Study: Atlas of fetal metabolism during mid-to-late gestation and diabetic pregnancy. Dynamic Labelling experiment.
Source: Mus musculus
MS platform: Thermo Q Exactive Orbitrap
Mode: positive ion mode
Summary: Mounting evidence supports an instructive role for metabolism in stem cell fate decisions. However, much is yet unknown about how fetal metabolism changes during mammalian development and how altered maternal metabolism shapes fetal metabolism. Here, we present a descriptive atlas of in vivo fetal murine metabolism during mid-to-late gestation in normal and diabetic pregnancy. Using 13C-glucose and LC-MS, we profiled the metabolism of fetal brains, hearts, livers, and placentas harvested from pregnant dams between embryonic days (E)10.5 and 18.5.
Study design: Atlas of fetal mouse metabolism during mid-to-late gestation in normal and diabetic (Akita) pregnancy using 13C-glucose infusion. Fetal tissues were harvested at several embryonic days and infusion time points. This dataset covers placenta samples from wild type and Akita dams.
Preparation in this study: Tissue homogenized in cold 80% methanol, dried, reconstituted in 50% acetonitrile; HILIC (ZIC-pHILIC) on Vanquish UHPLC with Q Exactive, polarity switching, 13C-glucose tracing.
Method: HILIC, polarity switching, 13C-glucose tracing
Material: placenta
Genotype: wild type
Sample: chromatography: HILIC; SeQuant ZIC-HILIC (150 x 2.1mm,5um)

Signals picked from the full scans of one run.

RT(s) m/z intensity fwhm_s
566 302.063 1.0e4 19
566 300.191 1.0e4 13
566 455.089 8.4e3 13
566 144.048 7.2e3 16
566 433.330 6.7e3 45
566 108.081 5.4e3 19
570 589.043 8.0e4 26
570 684.254 7.3e4 26
570 617.696 4.2e4 33
570 325.112 2.8e4 26
570 189.134 2.4e4 33
570 303.047 2.1e4 26
570 292.982 1.7e4 19
570 638.453 1.7e4 29
570 487.165 1.5e4 22
570 649.217 1.4e4 22
570 708.080 1.3e4 16
570 590.107 1.2e4 16
570 546.027 1.2e4 16
570 227.066 7.5e3 16
570 226.055 6.9e3 19
573 689.209 5.6e4 29
573 97.029 5.6e4 23
573 205.118 5.3e4 16
573 912.003 4.5e4 19
573 567.968 2.7e4 23
573 567.061 2.5e4 19
573 212.078 2.2e4 75
573 356.248 2.1e4 16
573 545.957 1.6e4 23
573 346.125 1.5e4 16
573 799.409 1.3e4 32
573 589.949 1.2e4 16
573 719.088 9.6e3 19
573 587.097 9.5e3 16
573 136.056 8.9e3 16
573 294.101 7.4e3 39
573 156.102 6.5e3 22
573 181.122 6.3e3 23
573 343.039 4.9e3 19
576 366.095 9.2e4 20
576 134.045 7.9e4 23
576 706.367 7.0e4 29
576 117.102 5.4e4 16
576 706.510 4.8e4 29
576 428.078 3.3e4 16
576 198.027 3.2e4 16
576 551.965 2.7e4 26
576 506.097 2.7e4 26
576 274.971 2.4e4 19
576 823.425 2.3e4 33
576 823.927 2.3e4 33
576 177.050 2.0e4 20
576 618.573 1.9e4 26
576 809.009 1.7e4 13
576 386.231 1.6e4 16
576 307.032 1.5e4 19
576 265.008 1.4e4 23
576 871.057 1.3e4 16
576 595.063 1.2e4 13
576 988.710 1.1e4 26
576 813.593 1.0e4 46
576 130.123 1.0e4 36
576 179.048 9.9e3 33
576 212.114 9.1e3 40
576 605.016 6.9e3 13
576 112.117 6.8e3 29
576 290.072 6.6e3 22
579 706.081 1.1e5 26
579 152.056 7.7e4 23
579 705.937 7.6e4 30
579 426.990 5.0e4 22
579 176.037 2.4e4 16
579 611.024 2.2e4 22
579 359.084 2.2e4 16
579 878.849 2.1e4 50
579 732.794 1.9e4 40
579 247.093 1.7e4 30
579 231.011 1.6e4 50
579 823.257 1.4e4 20
579 549.397 1.3e4 23
579 676.270 1.2e4 46
579 870.303 1.2e4 23
579 228.123 9.3e3 82
579 212.062 8.9e3 26
579 116.107 8.8e3 86
583 823.593 3.6e4 20
583 988.111 2.8e4 20
583 878.750 2.4e4 46
583 538.082 2.0e4 17
583 706.653 1.9e4 33
583 405.160 1.9e4 13
583 988.311 1.9e4 37
583 988.512 1.5e4 23
583 319.113 1.4e4 17
583 892.289 1.4e4 27
583 83.086 1.3e4 23
583 618.697 1.1e4 20
583 206.055 7.0e3 34
586 221.149 4.1e4 17
586 386.046 4.0e4 20
586 618.448 3.7e4 29
586 799.228 2.9e4 27
586 705.794 2.8e4 33
586 199.032 2.6e4 13
586 732.709 2.1e4 40
586 799.317 1.8e4 37
586 743.129 1.7e4 43
586 278.063 1.7e4 17
586 681.068 1.4e4 40
586 732.123 1.3e4 27
586 602.142 1.2e4 14
586 291.118 6.9e3 13
589 207.005 5.5e4 21
589 798.954 5.4e4 30
589 732.458 4.9e4 37
589 449.076 4.4e4 17
589 799.046 4.1e4 40
589 798.772 4.0e4 33
589 732.291 3.8e4 27
589 375.114 3.8e4 21
589 145.097 3.4e4 28
589 878.648 3.0e4 21
589 732.208 2.3e4 43
589 334.123 2.1e4 27
589 484.275 1.9e4 14
589 494.105 1.7e4 14
589 133.059 1.6e4 23
589 298.052 1.5e4 14
589 341.094 1.4e4 14
589 543.047 1.3e4 14
589 521.066 1.2e4 14
589 676.116 1.1e4 47
589 99.044 9.6e3 23
589 362.118 9.6e3 17
589 339.013 9.1e3 14
589 231.036 8.6e3 14
589 976.498 8.2e3 43
593 204.123 1.1e5 14
593 243.073 9.2e4 27
593 290.145 7.3e4 18
593 160.133 6.6e4 83
593 262.139 5.7e4 17
593 798.864 5.0e4 40
593 305.000 4.7e4 21
593 732.375 4.4e4 43
593 144.102 4.3e4 14
593 799.136 3.7e4 40
593 265.055 3.4e4 28
593 798.680 2.6e4 33
593 810.504 2.6e4 60
593 289.038 2.5e4 14
593 360.995 2.4e4 17
593 298.992 2.1e4 21
593 743.297 2.1e4 24
593 878.950 1.9e4 30
593 829.281 1.9e4 21
593 140.011 1.9e4 24
593 810.777 1.9e4 43
593 743.045 1.8e4 31
593 112.109 1.6e4 38
593 891.655 1.4e4 40
593 681.210 1.3e4 24
593 119.086 1.3e4 287
593 286.028 1.3e4 17
593 891.353 1.1e4 21
593 855.430 1.0e4 37
593 798.588 9.0e3 21
596 206.152 1.0e5 21
596 664.784 9.9e4 24
596 744.080 8.0e4 21
596 810.596 3.9e4 24
596 394.090 3.1e4 21
596 810.414 2.8e4 40
596 878.548 2.0e4 31
596 891.555 2.0e4 28
596 320.108 1.8e4 17
596 372.544 1.6e4 14
596 676.193 1.5e4 21
596 976.166 1.4e4 37
596 646.167 1.3e4 14
596 810.319 1.2e4 70
596 891.453 1.1e4 28
596 742.878 1.1e4 30
596 641.824 1.0e4 21
596 333.057 9.8e3 24
596 124.059 8.7e3 34
596 140.070 5.6e3 34
600 140.995 6.9e4 21
600 851.261 4.3e4 24
600 846.306 2.8e4 24
600 810.687 2.5e4 44
600 733.226 2.3e4 31
600 204.147 2.2e4 17
600 299.084 1.9e4 17
600 975.943 1.1e4 44
600 124.937 1.0e4 34
600 686.043 7.3e3 24
600 100.040 6.1e3 103
603 208.982 1.0e5 24
